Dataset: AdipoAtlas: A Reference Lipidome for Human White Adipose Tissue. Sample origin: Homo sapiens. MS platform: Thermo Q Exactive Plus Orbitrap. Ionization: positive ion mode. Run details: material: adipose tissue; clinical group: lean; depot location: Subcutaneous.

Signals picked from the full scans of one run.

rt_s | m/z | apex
83 | 152.082 | 4.4e5
83 | 676.375 | 4.3e5
83 | 262.165 | 4.0e5
83 | 197.117 | 4.0e5
83 | 527.296 | 3.9e5
83 | 439.806 | 3.3e5
83 | 251.125 | 3.1e5
83 | 540.374 | 9.6e5
83 | 986.721 | 8.9e5
83 | 212.165 | 8.5e5
83 | 759.529 | 4.5e5
83 | 385.207 | 4.4e5
83 | 534.858 | 3.0e5
84 | 469.863 | 3.8e5
84 | 230.175 | 8.3e5
84 | 229.144 | 7.0e5
84 | 405.301 | 6.1e5
84 | 245.138 | 5.2e5
84 | 948.741 | 5.0e5
84 | 156.113 | 4.6e5
84 | 280.175 | 4.1e5
84 | 793.557 | 3.9e5
84 | 462.291 | 3.7e5
84 | 442.333 | 3.2e5
84 | 763.536 | 3.2e5
85 | 526.359 | 2.3e6
85 | 247.154 | 5.9e5
85 | 785.549 | 3.4e5
85 | 161.082 | 2.6e5
85 | 232.120 | 3.8e5
85 | 217.120 | 3.1e5
85 | 152.118 | 3.1e5
86 | 151.098 | 1.5e6
86 | 165.114 | 1.2e6
86 | 192.124 | 7.7e5
86 | 190.109 | 5.8e5
86 | 167.093 | 3.7e5
86 | 206.140 | 3.6e5
86 | 773.545 | 3.1e5
86 | 219.135 | 3.1e5
86 | 275.277 | 2.7e5
86 | 300.302 | 2.5e5
86 | 918.694 | 1.5e6
86 | 722.497 | 1.4e6
86 | 526.860 | 1.3e6
86 | 920.711 | 1.3e6
86 | 526.293 | 1.2e6
86 | 946.726 | 1.1e6
86 | 409.183 | 1.1e6
86 | 483.377 | 9.0e5
86 | 944.709 | 8.9e5
86 | 402.233 | 7.6e5
86 | 416.285 | 7.0e5
86 | 482.369 | 5.8e5
86 | 964.736 | 5.1e5
86 | 936.705 | 4.5e5
86 | 737.516 | 4.5e5
86 | 420.790 | 3.7e5
86 | 342.212 | 3.2e5
86 | 934.689 | 2.8e5
86 | 606.333 | 2.6e5
86 | 462.353 | 2.5e5
87 | 458.322 | 1.4e6
87 | 205.091 | 6.2e5
87 | 962.721 | 5.3e5
87 | 1006.652 | 4.3e5
87 | 434.304 | 3.6e5
87 | 498.364 | 8.9e5
87 | 214.095 | 3.6e5
88 | 300.281 | 5.3e5
88 | 511.372 | 5.1e5
88 | 247.210 | 3.5e5
88 | 419.775 | 3.3e5
88 | 356.228 | 3.0e5
88 | 214.084 | 2.9e5
88 | 441.330 | 2.2e6
88 | 323.181 | 1.3e6
88 | 448.337 | 9.3e5
88 | 458.823 | 8.6e5
88 | 792.553 | 7.9e5
88 | 772.541 | 7.1e5
88 | 388.241 | 5.4e5
88 | 522.260 | 5.1e5
88 | 256.263 | 4.4e5
88 | 482.870 | 3.7e5
88 | 455.345 | 3.1e5
88 | 811.596 | 3.0e5
88 | 391.262 | 2.7e5
89 | 167.129 | 7.4e5
89 | 155.129 | 4.5e5
89 | 215.089 | 4.1e5
89 | 152.118 | 3.9e5
89 | 513.847 | 2.9e5
89 | 950.662 | 2.8e5
89 | 864.625 | 2.8e5
89 | 217.120 | 2.8e5
89 | 484.348 | 2.1e6
89 | 183.138 | 1.0e6
90 | 758.525 | 1.3e6
90 | 794.570 | 1.2e6
